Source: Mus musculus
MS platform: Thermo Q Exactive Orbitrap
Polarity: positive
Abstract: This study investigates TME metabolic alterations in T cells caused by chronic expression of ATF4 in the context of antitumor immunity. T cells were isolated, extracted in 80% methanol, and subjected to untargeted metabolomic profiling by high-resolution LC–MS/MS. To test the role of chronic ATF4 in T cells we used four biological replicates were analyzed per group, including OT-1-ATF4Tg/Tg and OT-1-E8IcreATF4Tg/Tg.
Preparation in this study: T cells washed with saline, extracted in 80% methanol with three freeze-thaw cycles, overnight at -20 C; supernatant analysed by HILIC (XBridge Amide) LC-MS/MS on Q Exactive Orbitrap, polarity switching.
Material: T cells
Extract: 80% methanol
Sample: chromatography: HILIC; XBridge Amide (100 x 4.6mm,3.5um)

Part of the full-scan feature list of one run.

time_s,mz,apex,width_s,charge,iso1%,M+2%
1161,183.0915,2.8e4,59,-,-,-
1161,150.0760,2.8e4,20,-,-,-
1163,145.0972,7.6e4,628,-,-,-
1163,146.1708,5.1e4,34,-,-,-
1163,132.1233,4.6e4,37,-,-,-
1165,139.0973,6.1e4,41,-,-,-
1165,137.0649,3.3e4,154,-,-,-
1165,228.1227,2.8e4,12,-,-,-
1166,132.1192,1.2e5,22,-,-,-
1166,132.1136,7.1e4,30,-,-,-
1166,217.1043,4.8e4,100,-,-,-
1166,118.1009,3.3e4,49,-,-,-
1168,132.0972,3.9e5,34,-,-,-
1168,132.0851,8.9e4,73,-,-,-
1170,152.0706,7.5e4,712,-,-,-
1170,173.0783,5.1e4,109,-,-,-
1172,118.0823,9.8e4,29,-,-,-
1173,132.0839,9.1e4,19,-,-,-
1175,132.1115,7.0e4,46,-,-,-
1175,144.9819,4.1e4,173,-,-,-
1177,185.1647,1.3e5,7,-,-,-
1177,104.1070,1.0e5,170,-,-,-
1177,112.8956,7.5e4,234,-,-,-
1177,132.0777,5.2e4,22,-,-,-
1177,146.0922,4.4e4,296,-,-,-
1177,80.9479,3.3e4,31,-,-,-
1178,170.1594,5.0e4,34,-,-,-
1180,132.0972,5.0e5,22,-,-,-
1180,118.0820,1.2e5,36,-,-,-
1182,194.1174,2.3e5,485,-,-,-
1182,178.1225,1.8e5,211,-,-,-
1182,167.0927,1.3e5,644,-,-,-
1182,118.0821,1.2e5,19,-,-,-
1182,139.0976,6.2e4,157,-,-,-
1182,231.1429,6.2e4,206,-,-,-
1183,132.0967,4.4e5,17,-,-,-
1183,195.1226,2.3e5,309,-,-,-
1183,339.3110,3.0e4,41,-,-,-
1185,146.1174,4.8e4,197,-,-,-
1187,133.0993,1.5e5,8,-,-,-
1187,118.0827,8.7e4,27,-,-,-
1187,189.0522,4.3e4,110,-,-,-
1187,60.0576,3.2e4,26,-,-,-
1190,133.0990,1.5e5,34,-,-,-
1192,146.1587,6.2e4,34,-,-,-
1194,132.1195,9.4e4,29,-,-,-
1197,123.0553,6.9e5,7,-,-,-
1199,230.1859,3.3e4,235,-,-,-
1201,132.0967,3.6e5,20,-,-,-
1201,212.1490,1.7e5,257,-,-,-
1202,101.0710,2.0e5,294,-,-,-
1202,201.1596,7.7e4,140,-,-,-
1202,174.1317,4.0e4,12,-,-,-
1202,120.1018,3.4e4,171,-,-,-
1202,120.0929,2.8e4,14,-,-,-
1204,89.0709,4.8e5,105,-,-,-
1204,104.0706,3.0e5,731,-,-,-
1204,132.1203,9.1e4,19,-,-,-
1204,110.0965,6.5e4,10,-,-,-
1204,198.1235,5.4e4,334,-,-,-
1204,84.0574,4.3e4,127,-,-,-
1204,202.1225,2.9e4,61,-,-,-
1206,198.2089,5.7e5,8,2,23,-
1206,126.0742,1.1e5,206,-,-,-
1206,141.0658,8.3e4,530,-,-,-
1207,151.0963,1.8e5,286,-,-,-
1207,256.1750,5.8e4,214,-,-,-
1207,202.1072,5.1e4,234,-,-,-
1207,199.0900,4.9e4,218,-,-,-
1207,237.1523,3.1e4,43,-,-,-
1207,150.0760,2.9e4,26,-,-,-
1207,217.1180,2.9e4,84,-,-,-
1209,231.1335,4.7e4,143,-,-,-
1209,192.1593,3.2e4,144,-,-,-
1211,233.0783,3.1e4,82,-,-,-
1214,308.2174,9.4e4,133,-,-,-
1214,311.2437,4.2e4,26,-,-,-
1216,147.1684,8.5e5,263,-,-,-
1216,147.1622,1.2e5,41,-,-,-
1216,134.1175,7.1e4,452,-,-,-
1216,213.2071,4.7e4,20,-,-,-
1216,245.2332,4.7e4,19,-,-,-
1216,231.2177,4.3e4,22,-,-,-
1218,165.0509,1.2e5,43,-,-,-
1218,157.1528,2.9e4,37,-,-,-
1218,183.9745,2.8e4,17,-,-,-
1219,236.1489,2.8e5,31,-,-,-
1219,225.2070,1.6e5,223,-,-,-
1219,174.8958,1.1e5,26,-,-,-
1219,241.0492,1.1e5,146,-,-,-
1219,225.0717,1.0e5,197,-,-,-
1219,146.1700,6.5e4,21,-,-,-
1219,170.1594,3.9e4,12,-,-,-
1219,256.8985,3.2e4,15,-,-,-
1221,139.0502,1.4e5,662,-,-,-
1221,211.1915,1.3e5,163,-,-,-
1221,152.0472,1.2e5,381,-,-,-
1221,60.0640,1.1e5,190,-,-,-
1221,146.1710,7.6e4,131,-,-,-
1221,200.0228,7.2e4,22,-,-,-
1221,185.0765,4.5e4,9,-,-,-
1221,190.1073,4.3e4,100,-,-,-
1221,240.1438,4.2e4,74,-,-,-
1221,206.0772,3.8e4,109,-,-,-
1221,294.8543,3.6e4,21,-,-,-
1221,183.0613,3.6e4,81,-,-,-
1221,60.0576,3.0e4,45,-,-,-
1221,146.1728,3.0e4,10,-,-,-
1223,129.1387,3.9e5,24,1,7,-
1223,162.1125,1.0e5,212,-,-,-
1224,113.1073,1.8e5,206,-,-,-
1224,61.0286,1.5e5,289,-,-,-
1224,148.1718,2.9e4,29,-,-,-
1231,132.0967,2.3e5,48,-,-,-
1231,147.0844,1.9e5,245,-,-,-
1231,118.0819,6.5e4,76,-,-,-
1231,176.1279,3.7e4,192,-,-,-
1231,196.1180,3.6e4,125,-,-,-
1231,140.0900,3.1e4,160,-,-,-
1233,168.1230,1.6e5,161,-,-,-
1233,142.0863,4.9e4,194,-,-,-
1233,132.0843,4.8e4,59,-,-,-
1233,167.1542,2.8e4,29,-,-,-
1236,132.0976,2.0e5,14,-,-,-
1240,183.1126,1.3e5,440,-,-,-
1240,75.0634,5.1e4,340,-,-,-
1242,90.0550,6.7e5,201,-,-,-
1242,139.0865,3.9e5,233,-,-,-
1242,199.1803,3.6e5,725,-,-,-
1242,197.1283,3.3e5,272,1,10,-
1242,195.1128,1.0e5,353,-,-,-
1242,188.1280,1.0e5,463,-,-,-
1242,114.0914,9.2e4,178,-,-,-
1242,180.1592,7.5e4,127,-,-,-
1242,118.0827,6.2e4,52,-,-,-
1242,216.1592,3.1e4,126,-,-,-
1242,131.0604,3.1e4,286,-,-,-
1243,132.0975,2.1e5,7,-,-,-
1243,86.0600,1.8e5,149,-,-,-
1243,129.0659,1.7e5,213,-,-,-
1243,160.0967,8.4e4,265,-,-,-
1243,84.0444,5.7e4,104,-,-,-
1243,146.1594,5.0e4,40,-,-,-
1243,138.0547,3.7e4,439,-,-,-
1243,163.1116,3.2e4,61,-,-,-
1245,174.1123,9.9e4,188,-,-,-
1245,140.1069,7.9e4,274,-,-,-
1245,154.1225,4.9e4,315,-,-,-
1245,150.1024,3.2e4,28,-,-,-
1247,122.0964,7.8e5,153,-,-,-
1247,88.1121,7.2e5,208,-,-,-
1247,128.0706,6.2e5,347,-,-,-
1247,100.0757,2.9e5,327,-,-,-
1247,144.1018,1.6e5,662,-,-,-
1247,106.0685,1.1e5,310,-,-,-
1247,156.1018,6.5e4,227,-,-,-
1247,172.1330,5.6e4,250,-,-,-
1247,141.1387,4.9e4,99,-,-,-
1247,112.0757,4.1e4,264,-,-,-
1247,180.1017,3.7e4,141,-,-,-
1247,192.1017,2.9e4,193,-,-,-
1248,96.0444,2.0e5,293,-,-,-
1248,172.0966,1.8e5,144,-,-,-
1248,157.1334,9.6e4,387,-,-,-
1248,186.1123,8.8e4,190,-,-,-
1248,137.0707,8.6e4,406,-,-,-
1248,245.1281,8.1e4,187,-,-,-
1248,204.1228,7.6e4,609,-,-,-
1248,214.1435,3.7e4,176,-,-,-
1248,184.1331,3.6e4,243,-,-,-
1248,228.1227,3.6e4,104,-,-,-
1248,195.0762,3.2e4,164,-,-,-
1248,154.0609,3.2e4,153,-,-,-
1248,292.2014,3.0e4,41,-,-,-
1250,216.1215,4.8e4,145,-,-,-
1250,126.0913,4.7e4,321,-,-,-
1254,288.1954,3.5e4,136,-,-,-
1254,212.1641,3.2e4,120,-,-,-
1255,77.0709,1.5e5,149,-,-,-
1255,200.1279,5.7e4,132,-,-,-
1255,61.0480,4.9e4,160,-,-,-
1255,202.1438,4.7e4,128,-,-,-
1255,218.1384,2.9e4,133,-,-,-
1257,132.0976,1.7e5,23,-,-,-
1257,196.1331,7.7e4,423,-,-,-
1257,188.0916,6.5e4,161,-,-,-
1257,213.1595,5.1e4,132,-,-,-
1257,174.0760,4.3e4,130,-,-,-
1257,190.1436,4.1e4,185,-,-,-
1259,135.1013,6.9e4,120,-,-,-
1261,168.1223,1.5e5,31,-,-,-
1261,85.0760,5.0e4,117,-,-,-
1261,182.1174,3.5e4,308,-,-,-
1261,164.1069,3.4e4,148,-,-,-
1264,161.0707,2.9e4,134,-,-,-
1266,211.1439,1.6e5,660,-,-,-
1266,198.1487,3.7e4,132,-,-,-
1271,146.1602,5.3e4,33,-,-,-
1275,146.1590,5.2e4,52,-,-,-
1276,79.0212,3.8e4,112,-,-,-
1280,118.0907,4.9e4,91,-,-,-
1281,132.0970,1.9e5,28,-,-,-
1283,150.0582,7.5e5,24,-,-,-
1283,242.1747,4.2e4,99,-,-,-
1283,152.1282,3.8e4,113,-,-,-
1283,137.0790,2.9e4,64,-,-,-
1290,168.1220,1.3e5,23,-,-,-
1292,132.1082,1.3e5,17,-,-,-
1292,133.0792,2.8e4,130,-,-,-
1299,132.0969,1.4e5,52,-,-,-
1299,111.0553,1.0e5,413,-,-,-
1299,132.1207,4.4e4,56,-,-,-
1299,272.1853,3.9e4,219,-,-,-
1302,154.0861,1.0e5,694,-,-,-
1304,150.0582,6.6e5,43,-,-,-
1306,154.0442,3.7e4,178,-,-,-
1306,149.1581,3.6e4,35,-,-,-
1307,148.6565,1.7e5,50,-,-,-
1309,296.3055,1.4e5,68,1,20,-
1318,132.0849,3.1e4,31,-,-,-
1320,79.9897,8.0e5,12,-,-,-
1320,140.0704,4.3e4,312,-,-,-
1321,133.0990,5.3e4,77,-,-,-
1332,132.0972,1.2e5,52,-,-,-
1332,146.1602,5.1e4,38,-,-,-
1334,89.1073,8.3e5,30,-,-,-
1334,123.0553,7.2e5,63,-,-,-
1334,184.0453,4.0e4,107,-,-,-
1335,132.1205,2.9e4,79,-,-,-
1353,198.2089,9.7e4,12,2,27,-
1353,132.0969,9.3e4,25,-,-,-
1353,146.1588,6.0e4,21,-,-,-
1358,150.0582,5.3e5,21,-,-,-
1364,146.1589,7.9e4,42,-,-,-
1369,69.0448,5.4e5,277,-,-,-
1369,146.1710,7.1e4,92,-,-,-
1371,90.0913,8.3e5,76,-,-,-
1372,132.0967,1.0e5,39,-,-,-
1374,118.0820,3.0e4,96,-,-,-
1381,147.1708,3.2e4,203,-,-,-
1383,229.2023,4.9e4,137,-,-,-
1390,89.1073,7.1e5,52,-,-,-
1392,132.1207,3.2e4,23,-,-,-
1402,123.0553,5.0e5,84,-,-,-
1411,132.0970,9.7e4,84,-,-,-
1411,146.1592,6.6e4,45,-,-,-
1415,69.0448,5.2e5,54,-,-,-
1420,88.1121,6.4e5,16,-,-,-
1422,90.0913,6.5e5,36,-,-,-
1426,146.1711,7.2e4,77,-,-,-
1436,146.1591,7.6e4,36,-,-,-
1436,118.0821,2.8e4,102,-,-,-
1445,178.1225,1.8e5,110,-,-,-
1445,146.1729,3.0e4,72,-,-,-
1456,146.1601,6.7e4,21,-,-,-
1458,150.0582,5.6e5,105,-,-,-
1458,132.0969,8.5e4,21,-,-,-
1460,145.0760,4.9e4,62,-,-,-
1467,144.0477,1.1e5,264,-,-,-
1469,150.0583,5.4e5,37,-,-,-
1472,156.0807,5.6e4,39,-,-,-
1474,137.1072,2.9e5,162,1,9,-
1474,165.1385,9.4e4,55,-,-,-
1474,128.1069,7.6e4,310,-,-,-
1474,159.0916,6.5e4,71,-,-,-
1474,179.1542,6.0e4,46,-,-,-
1474,193.1698,5.1e4,75,-,-,-
1474,201.1384,4.0e4,48,-,-,-
1474,132.1206,2.9e4,21,-,-,-
1476,95.0604,7.0e5,29,-,-,-
1476,103.1230,3.8e5,57,-,-,-
1476,228.1956,1.9e5,14,-,-,-
1476,444.3314,1.2e5,16,1,29,-
1476,266.1513,4.9e4,12,-,-,-
1476,286.2484,4.8e4,12,-,-,-
1476,290.2686,4.6e4,16,-,-,-
1476,380.3366,3.9e4,19,-,-,-
1476,336.3103,3.5e4,19,-,-,-
1476,468.3889,3.0e4,31,-,-,-
1478,150.1123,1.9e5,464,-,-,-
1478,400.3051,9.7e4,17,1,27,-
1478,488.3579,9.4e4,19,-,-,-
1478,230.2476,8.7e4,18,-,-,-
1478,83.0569,8.1e4,21,-,-,-
1478,532.3843,6.6e4,17,-,-,-
1478,273.2535,3.7e4,18,-,-,-
1478,424.3628,3.4e4,19,-,-,-
1478,106.0457,2.8e4,151,-,-,-
1479,132.0967,8.8e4,35,-,-,-
1479,258.2790,3.0e4,19,-,-,-
1479,399.2498,3.0e4,10,-,-,-
1481,74.0601,8.4e5,12,-,-,-
1481,144.0807,8.3e4,69,-,-,-
1481,181.1698,4.1e4,25,-,-,-
1481,195.1855,3.7e4,25,-,-,-
1481,438.3782,3.4e4,23,-,-,-
1481,227.1536,3.1e4,69,-,-,-
1481,408.3676,2.9e4,21,-,-,-
1483,90.0913,7.2e5,32,-,-,-
1483,188.2007,2.8e5,167,1,13,-
1483,274.2738,2.0e5,19,1,16,-
1483,152.1432,1.5e5,101,-,-,-
1483,246.2425,1.3e5,19,-,-,-
1483,105.0699,9.1e4,185,-,-,-
1483,394.3520,4.9e4,23,-,-,-
1483,350.3259,4.1e4,21,-,-,-
1483,364.3415,3.7e4,19,-,-,-
1483,132.1209,3.7e4,26,-,-,-
1483,489.3610,3.0e4,21,-,-,-
1484,89.1073,5.8e5,26,-,-,-
1484,132.0977,9.7e4,16,-,-,-
1484,83.0563,7.2e4,7,-,-,-
1484,167.1542,4.7e4,37,-,-,-
1484,152.1068,4.2e4,137,-,-,-
1484,224.1853,3.0e4,56,-,-,-
1484,166.1225,2.9e4,169,-,-,-
1488,139.1229,6.8e5,50,-,-,-
1488,163.0864,6.5e4,90,-,-,-
1488,680.4782,3.5e4,12,-,-,-
1490,147.0916,4.6e4,64,-,-,-
1490,238.0990,4.0e4,61,-,-,-
1490,154.1589,4.0e4,41,-,-,-
1492,173.1284,3.1e5,30,1,10,-
1492,218.2113,1.6e5,26,1,13,-
1492,146.0962,6.1e4,64,-,-,-
1492,83.0687,5.8e4,16,-,-,-
1492,138.1277,3.2e4,62,-,-,-
1492,108.0807,2.9e4,73,-,-,-
1493,131.1291,3.9e4,31,-,-,-
1493,197.1647,3.2e4,302,-,-,-
1495,376.2584,1.9e5,11,-,-,-
1495,768.5363,1.4e5,7,-,-,-
1495,432.2376,1.0e5,7,-,-,-
1495,404.2062,6.7e4,7,-,-,-
1495,408.3047,5.0e4,9,-,-,-
1499,121.0163,2.9e4,25,-,-,-
1500,434.3124,5.1e4,11,-,-,-
1500,119.0604,2.8e4,188,-,-,-
1501,74.0601,7.6e5,12,-,-,-
1501,421.3169,5.0e5,13,-,-,-
1501,84.0574,2.9e5,18,1,8,-
1501,153.1385,1.8e5,80,1,10,-
1501,407.3012,1.6e5,13,-,-,-
1501,163.1228,5.2e4,57,-,-,-
1501,144.9821,5.2e4,39,-,-,-
1501,141.1386,5.0e4,25,-,-,-
1501,101.1154,3.1e4,45,-,-,-
1501,149.1072,2.8e4,179,-,-,-
1501,89.1073,4.0e5,18,-,-,-
1501,109.0760,2.8e5,309,-,-,-
1501,60.0810,7.1e4,35,-,-,-
1501,133.0760,6.0e4,68,-,-,-
1501,121.0760,2.9e4,90,-,-,-
1502,131.1289,3.7e4,2,-,-,-
1503,110.0600,2.7e5,175,-,-,-
1503,101.0709,2.5e5,25,-,-,-
1503,140.1263,6.5e4,35,-,-,-
1503,130.1591,5.0e4,85,-,-,-
1503,110.0713,4.7e4,60,-,-,-
1503,173.1072,3.0e4,97,-,-,-
1503,100.1120,4.9e5,45,-,-,-
1503,183.0915,5.7e4,52,-,-,-
1503,214.2527,3.1e4,63,-,-,-
1504,87.0917,1.2e5,15,-,-,-
1504,155.1541,7.0e4,55,-,-,-
1504,70.0482,4.0e4,25,-,-,-
1504,183.1935,3.5e4,48,-,-,-
1507,114.1277,9.8e4,53,-,-,-
1509,376.2581,3.2e5,4,1,24,-
1509,83.0578,3.1e5,11,-,-,-
1509,768.5351,3.1e5,3,1,43,-
1509,552.6075,2.7e5,24,1,37,12
1509,449.3479,2.5e5,4,1,26,-
1509,432.2373,1.9e5,3,-,-,-
1509,422.3202,1.5e5,4,-,-,-
1509,404.2062,1.3e5,3,-,-,-
1509,581.6413,8.8e4,35,1,25,-
1509,83.0689,8.1e4,7,-,-,-
1509,418.2219,6.9e4,3,-,-,-
1509,524.5758,4.0e4,9,-,-,-
1509,74.0943,3.9e4,14,-,-,-
1509,463.3636,3.6e4,6,-,-,-
1509,460.2684,3.0e4,8,-,-,-
1510,83.0521,6.8e4,7,-,-,-
1512,102.0549,6.0e5,29,-,-,-
1512,156.1382,1.2e5,42,-,-,-
1512,119.1260,2.8e4,31,-,-,-
1512,130.1226,9.2e4,155,-,-,-
1512,144.1382,5.1e4,66,-,-,-
1513,81.0422,6.9e4,8,-,-,-
1514,83.0689,7.2e4,8,-,-,-
1514,132.1206,3.0e4,7,-,-,-
1515,69.0448,7.9e5,16,-,-,-
1515,89.1073,3.9e5,8,-,-,-
1515,240.1801,8.0e4,34,-,-,-
1515,95.0635,4.7e4,5,-,-,-
1515,164.1181,3.4e4,8,-,-,-
1516,118.1226,4.3e5,27,-,-,-
1516,226.1643,6.0e4,18,-,-,-
1516,89.0789,5.8e4,23,-,-,-
